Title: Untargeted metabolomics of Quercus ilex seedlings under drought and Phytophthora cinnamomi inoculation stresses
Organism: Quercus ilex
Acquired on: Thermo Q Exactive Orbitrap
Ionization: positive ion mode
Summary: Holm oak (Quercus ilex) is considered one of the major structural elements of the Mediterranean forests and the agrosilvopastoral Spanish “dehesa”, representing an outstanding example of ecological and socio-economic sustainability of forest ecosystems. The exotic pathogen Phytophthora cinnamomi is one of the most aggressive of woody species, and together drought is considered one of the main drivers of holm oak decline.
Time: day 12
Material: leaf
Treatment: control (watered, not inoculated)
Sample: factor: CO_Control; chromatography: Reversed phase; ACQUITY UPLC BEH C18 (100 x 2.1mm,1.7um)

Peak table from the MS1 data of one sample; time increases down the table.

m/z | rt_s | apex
289.1641 | 379 | 1.4e7
253.1429 | 379 | 5.0e6
271.1535 | 379 | 2.9e6
401.1586 | 379 | 2.8e6
229.1794 | 379 | 2.5e6
239.1637 | 379 | 2.3e6
235.1325 | 379 | 1.6e6
419.1695 | 379 | 1.5e6
311.1464 | 379 | 1.2e7
306.1906 | 379 | 1.9e6
531.2764 | 380 | 2.4e6
491.1175 | 380 | 2.4e6
213.1844 | 380 | 1.7e6
191.1426 | 380 | 8.4e6
371.2055 | 380 | 2.4e6
393.1875 | 380 | 1.9e6
669.2715 | 381 | 3.8e6
253.1768 | 381 | 2.5e6
477.2109 | 381 | 2.2e6
565.2243 | 381 | 9.7e6
447.1827 | 381 | 5.0e6
431.2266 | 381 | 1.6e6
123.0801 | 381 | 1.5e6
413.2138 | 382 | 6.0e6
225.1480 | 382 | 2.5e6
247.1299 | 382 | 2.5e6
449.2371 | 382 | 2.1e6
295.1018 | 382 | 1.9e6
511.1778 | 382 | 1.5e6
98.9839 | 382 | 1.2e7
529.2608 | 382 | 8.8e6
389.1587 | 382 | 4.6e6
595.2349 | 382 | 3.5e6
489.2302 | 382 | 2.4e6
567.2037 | 382 | 2.1e6
731.5026 | 382 | 2.1e6
339.2511 | 382 | 1.8e6
399.2709 | 382 | 1.2e7
515.2453 | 382 | 5.6e6
323.2574 | 382 | 5.2e6
524.3055 | 382 | 4.4e6
377.2890 | 382 | 1.7e6
251.1612 | 383 | 8.9e6
625.2455 | 383 | 2.0e6
509.1622 | 383 | 1.9e6
274.2371 | 383 | 1.7e6
609.2295 | 383 | 1.5e6
427.1930 | 383 | 6.2e6
571.2349 | 383 | 2.3e6
267.1561 | 383 | 1.8e6
211.1299 | 384 | 2.3e6
521.1984 | 384 | 3.1e6
639.2395 | 384 | 3.2e6
597.2125 | 384 | 2.9e6
357.1876 | 384 | 2.7e6
523.1776 | 384 | 2.5e6
247.0936 | 385 | 5.1e6
563.3391 | 385 | 2.2e6
229.0855 | 385 | 1.4e7
509.2582 | 385 | 7.0e6
179.1790 | 385 | 5.7e6
197.1896 | 385 | 4.8e6
137.1322 | 385 | 4.8e6
394.2792 | 385 | 4.1e6
526.2848 | 385 | 2.9e6
329.2428 | 385 | 2.8e6
373.2213 | 385 | 2.2e6
461.2050 | 385 | 1.9e6
415.1723 | 385 | 1.5e6
177.1634 | 385 | 7.8e6
351.2248 | 385 | 4.1e6
377.2527 | 385 | 3.5e6
359.2421 | 385 | 2.5e6
274.1062 | 385 | 1.9e6
139.1115 | 385 | 8.1e6
375.2370 | 385 | 4.4e6
185.1169 | 385 | 4.3e6
392.2635 | 385 | 4.0e6
121.1009 | 386 | 1.3e7
149.0958 | 386 | 4.9e6
93.0696 | 386 | 4.2e6
269.0691 | 386 | 3.7e6
111.0802 | 386 | 3.2e6
537.1743 | 386 | 1.5e6
507.1828 | 386 | 1.2e7
502.2272 | 386 | 1.8e6
227.1637 | 387 | 6.7e6
529.8809 | 387 | 5.1e6
518.8899 | 387 | 4.6e6
237.1844 | 387 | 3.2e6
371.2057 | 387 | 1.7e6
611.1384 | 387 | 1.6e6
359.1482 | 387 | 6.2e6
609.2295 | 387 | 6.0e6
389.1587 | 387 | 3.9e6
361.1639 | 387 | 3.2e6
133.1009 | 387 | 2.2e6
491.1175 | 387 | 2.1e6
464.3336 | 387 | 2.0e6
406.2427 | 387 | 1.8e6
277.1769 | 387 | 1.6e6
272.2215 | 387 | 1.5e6
244.1903 | 387 | 1.4e6
453.3427 | 387 | 4.4e6
240.1565 | 387 | 3.3e6
172.1328 | 387 | 1.9e6
173.1533 | 387 | 1.7e6
537.1932 | 388 | 6.3e6
575.2664 | 388 | 3.0e6
523.2374 | 388 | 2.5e6
473.2351 | 388 | 2.1e6
377.1587 | 388 | 1.5e6
545.2195 | 388 | 1.3e7
433.2059 | 388 | 3.8e6
540.2641 | 388 | 3.4e6
415.1954 | 388 | 3.1e6
481.2634 | 388 | 2.3e6
281.0959 | 388 | 1.8e6
327.1584 | 388 | 3.8e6
345.1690 | 388 | 2.9e6
524.2485 | 388 | 2.3e6
137.0958 | 388 | 1.7e6
503.2454 | 389 | 8.7e6
529.2037 | 389 | 8.3e6
165.0907 | 389 | 8.2e6
223.0936 | 389 | 8.1e6
155.1063 | 389 | 3.0e6
567.2404 | 389 | 3.0e6
183.1012 | 389 | 2.9e6
287.1249 | 389 | 2.2e6
247.1325 | 389 | 2.2e6
457.2398 | 389 | 2.1e6
377.2891 | 389 | 1.9e6
399.2710 | 389 | 1.0e7
227.1274 | 389 | 6.5e6
392.2635 | 389 | 4.6e6
341.2681 | 389 | 2.2e6
267.1199 | 390 | 1.4e7
333.1902 | 390 | 2.2e6
459.1890 | 390 | 1.9e6
350.2167 | 390 | 1.7e6
163.1114 | 390 | 1.6e6
399.1984 | 390 | 2.2e6
453.1723 | 391 | 2.2e6
155.1427 | 391 | 2.7e6
613.2459 | 391 | 2.7e6
481.1673 | 391 | 2.0e6
195.1351 | 391 | 1.8e6
147.1165 | 391 | 1.7e6
203.1792 | 391 | 1.2e7
555.2767 | 391 | 8.5e6
239.2001 | 391 | 6.4e6
221.1896 | 391 | 4.5e6
571.2352 | 391 | 3.5e6
559.2712 | 391 | 1.8e6
549.2533 | 391 | 1.7e6
491.1882 | 392 | 3.5e6
393.1876 | 392 | 3.4e6
519.2194 | 392 | 3.3e6
550.3213 | 392 | 2.6e6
371.2058 | 392 | 2.6e6
559.2349 | 392 | 1.7e6
509.1985 | 392 | 1.6e6
541.2247 | 392 | 1.6e6
441.1724 | 393 | 3.1e6
489.2300 | 393 | 1.0e7
401.2867 | 393 | 9.8e6
490.2276 | 393 | 8.0e6
133.0343 | 393 | 7.7e6
487.2142 | 393 | 7.0e6
118.9788 | 393 | 5.7e6
134.9962 | 393 | 5.2e6
455.1895 | 393 | 3.1e6
335.1330 | 393 | 2.4e6
441.2087 | 393 | 2.0e6
576.4084 | 393 | 2.9e6
167.0699 | 393 | 2.5e6
531.2194 | 393 | 2.4e6
609.2295 | 393 | 2.2e6
145.0856 | 393 | 2.1e6
349.1487 | 393 | 1.8e6
467.2485 | 393 | 1.8e6
256.0775 | 393 | 1.5e6
501.2301 | 393 | 2.6e6
479.2477 | 394 | 2.3e6
123.1165 | 394 | 7.8e6
127.1115 | 394 | 5.7e6
147.0437 | 394 | 3.8e6
151.1114 | 394 | 3.3e6
309.0964 | 394 | 1.6e6
169.1220 | 394 | 1.0e7
109.1010 | 394 | 7.5e6
201.1482 | 394 | 4.1e6
165.1271 | 394 | 3.0e6
361.2942 | 394 | 2.6e6
109.0646 | 394 | 2.0e6
343.2838 | 394 | 1.5e6
88.0634 | 395 | 3.1e6
423.2556 | 395 | 4.7e6
809.6210 | 395 | 4.2e6
439.2689 | 395 | 3.1e6
830.5495 | 395 | 1.5e6
424.7607 | 395 | 5.2e6
90.5058 | 395 | 4.1e6
90.5074 | 395 | 3.6e6
99.1990 | 395 | 2.9e6
419.3290 | 395 | 2.6e6
425.7588 | 395 | 2.4e6
811.5676 | 395 | 2.2e6
837.6522 | 395 | 2.1e6
427.7568 | 395 | 1.7e6
90.6173 | 395 | 1.7e6
90.6191 | 395 | 1.7e6
88.1766 | 395 | 1.4e6
397.3245 | 396 | 1.6e6
575.4316 | 396 | 2.0e6
223.0935 | 396 | 1.7e6
179.1426 | 396 | 7.4e6
523.2740 | 396 | 7.1e6
193.1195 | 396 | 3.9e6
295.1020 | 397 | 2.5e6
389.1803 | 397 | 1.9e6
250.0775 | 397 | 1.0e7
501.1935 | 397 | 3.0e6
509.8849 | 397 | 2.6e6
943.3764 | 397 | 2.3e6
514.1120 | 397 | 2.0e6
401.1795 | 398 | 1.6e6
545.2558 | 398 | 8.6e6
496.1593 | 398 | 4.1e6
469.3376 | 398 | 1.5e6
441.1724 | 398 | 3.9e6
491.3195 | 398 | 2.5e6
361.1639 | 398 | 2.2e6
389.1590 | 398 | 2.2e6
452.1906 | 398 | 1.8e6
359.1481 | 398 | 3.6e6
501.2297 | 398 | 3.4e6
844.5868 | 398 | 1.5e6
333.1902 | 399 | 8.6e6
350.2167 | 399 | 7.5e6
171.1376 | 399 | 6.6e6
417.1421 | 399 | 3.2e6
315.1797 | 399 | 2.9e6
395.7929 | 399 | 2.2e6
193.0856 | 399 | 2.2e6
529.2246 | 399 | 2.0e6
244.1903 | 399 | 1.7e6
249.1457 | 399 | 8.9e6
107.0853 | 399 | 8.4e6
609.2295 | 399 | 2.9e6
687.3551 | 399 | 2.3e6
195.1350 | 399 | 2.1e6
561.2297 | 399 | 1.9e6
272.2215 | 399 | 1.8e6
455.1880 | 399 | 1.5e6
441.2086 | 399 | 6.5e6
137.1322 | 399 | 3.9e6
611.2454 | 399 | 3.7e6
399.2709 | 400 | 7.6e6
525.1934 | 400 | 1.7e6
443.1882 | 400 | 1.6e6
229.1794 | 400 | 4.8e6
251.1612 | 400 | 4.7e6
413.2137 | 400 | 4.4e6
379.3047 | 401 | 5.8e6
835.3130 | 401 | 1.8e6
211.1688 | 401 | 7.0e6
607.2136 | 401 | 1.8e6
233.1507 | 402 | 5.7e6
391.1355 | 402 | 4.5e6
175.1478 | 402 | 3.6e6
293.1059 | 402 | 2.5e6
265.1405 | 402 | 1.7e6
149.1322 | 402 | 7.8e6
135.0801 | 402 | 4.9e6
355.1539 | 402 | 2.5e6
173.1321 | 402 | 2.4e6
357.2605 | 402 | 1.8e6
417.2991 | 402 | 1.5e6
254.2109 | 402 | 3.1e6
163.1478 | 402 | 2.6e6
531.2766 | 403 | 1.3e7
473.2349 | 403 | 7.4e6
197.1897 | 403 | 7.0e6
179.1790 | 403 | 6.6e6
526.3213 | 403 | 3.9e6
543.2403 | 403 | 2.7e6
247.1300 | 403 | 8.1e6
123.1165 | 403 | 4.2e6
547.3443 | 403 | 2.7e6
165.1271 | 403 | 2.5e6
237.1481 | 403 | 1.9e6
418.2791 | 403 | 1.8e6
609.2510 | 403 | 1.7e6
254.1722 | 403 | 1.5e6
203.1792 | 404 | 8.3e6
423.2345 | 404 | 6.7e6
501.2298 | 404 | 5.6e6
221.1896 | 404 | 3.2e6
147.1165 | 404 | 3.0e6
505.2035 | 404 | 2.3e6
147.0437 | 404 | 2.0e6
200.1641 | 404 | 1.9e6
391.1721 | 404 | 1.6e6
573.2509 | 404 | 4.9e6
553.1881 | 404 | 2.8e6
519.1847 | 404 | 2.1e6
273.0752 | 405 | 1.7e6
249.1457 | 405 | 9.0e6
227.1637 | 405 | 8.6e6
485.2347 | 405 | 2.6e6
151.1114 | 405 | 2.4e6
153.0907 | 405 | 2.2e6
117.0907 | 405 | 2.0e6
559.2713 | 405 | 1.6e6
464.3087 | 405 | 1.9e6
195.1349 | 405 | 1.8e6
207.1377 | 406 | 1.1e7
229.1195 | 406 | 3.9e6
835.3134 | 406 | 2.4e6
397.1830 | 406 | 3.7e6
523.1778 | 406 | 1.6e6
193.1196 | 406 | 4.3e6
555.2767 | 406 | 2.5e6
135.1166 | 407 | 1.4e7
109.1010 | 407 | 6.8e6
256.2266 | 407 | 4.4e6
459.2193 | 407 | 4.2e6
529.2250 | 407 | 2.1e6
529.2610 | 407 | 2.0e6
175.1478 | 407 | 7.9e6
119.0853 | 407 | 6.2e6
251.0854 | 407 | 3.8e6
439.2296 | 407 | 2.3e6
513.1934 | 407 | 2.1e6
201.1635 | 407 | 2.1e6
545.2560 | 407 | 7.8e6
480.2431 | 407 | 3.5e6
507.1829 | 407 | 3.0e6
158.1537 | 407 | 2.7e6
315.0706 | 407 | 1.8e6
463.2166 | 408 | 1.1e7
399.2348 | 408 | 2.6e6
361.2942 | 408 | 1.5e6
523.2742 | 408 | 2.2e6
334.2589 | 408 | 1.9e6
540.3016 | 408 | 1.7e6
465.2098 | 409 | 1.6e6
481.3023 | 409 | 1.7e6
505.2035 | 409 | 1.7e6
475.8711 | 409 | 1.6e6
905.6783 | 409 | 1.4e7
595.1436 | 409 | 3.4e6
221.1144 | 409 | 1.5e6
525.3623 | 410 | 2.1e6
497.1984 | 411 | 1.1e7
547.3444 | 411 | 2.6e6
527.2456 | 411 | 2.1e6
483.1827 | 411 | 6.6e6
492.2429 | 411 | 3.8e6
478.2273 | 411 | 2.6e6
297.1369 | 411 | 2.4e6
457.2039 | 411 | 1.8e6
137.1322 | 412 | 6.4e6
107.0853 | 412 | 6.1e6
455.2240 | 412 | 3.6e6
105.0696 | 412 | 1.5e6
397.2192 | 412 | 1.5e6
401.2867 | 412 | 9.8e6
225.1481 | 412 | 3.2e6
413.2138 | 412 | 2.8e6
295.1875 | 412 | 4.0e6
588.3005 | 412 | 2.9e6
498.2302 | 412 | 2.2e6
129.0543 | 412 | 2.2e6
571.2736 | 412 | 1.5e6
593.2559 | 412 | 9.1e6
473.2351 | 412 | 1.6e6
244.1903 | 413 | 5.7e6
272.2215 | 413 | 3.8e6
585.1932 | 413 | 3.6e6
563.2113 | 413 | 3.0e6
399.2710 | 413 | 2.9e6
283.1536 | 413 | 2.9e6
499.2148 | 413 | 2.4e6
415.1955 | 413 | 2.1e6
167.1427 | 413 | 1.7e6
147.1166 | 413 | 5.0e6
233.1168 | 413 | 3.8e6
291.1198 | 413 | 3.1e6
163.1114 | 413 | 2.8e6
251.1274 | 413 | 1.8e6
604.4034 | 413 | 1.7e6
423.2346 | 413 | 9.5e6
203.1792 | 413 | 8.3e6
641.2558 | 413 | 5.0e6
221.1896 | 413 | 3.7e6
418.2792 | 413 | 3.3e6
211.0963 | 413 | 1.6e6
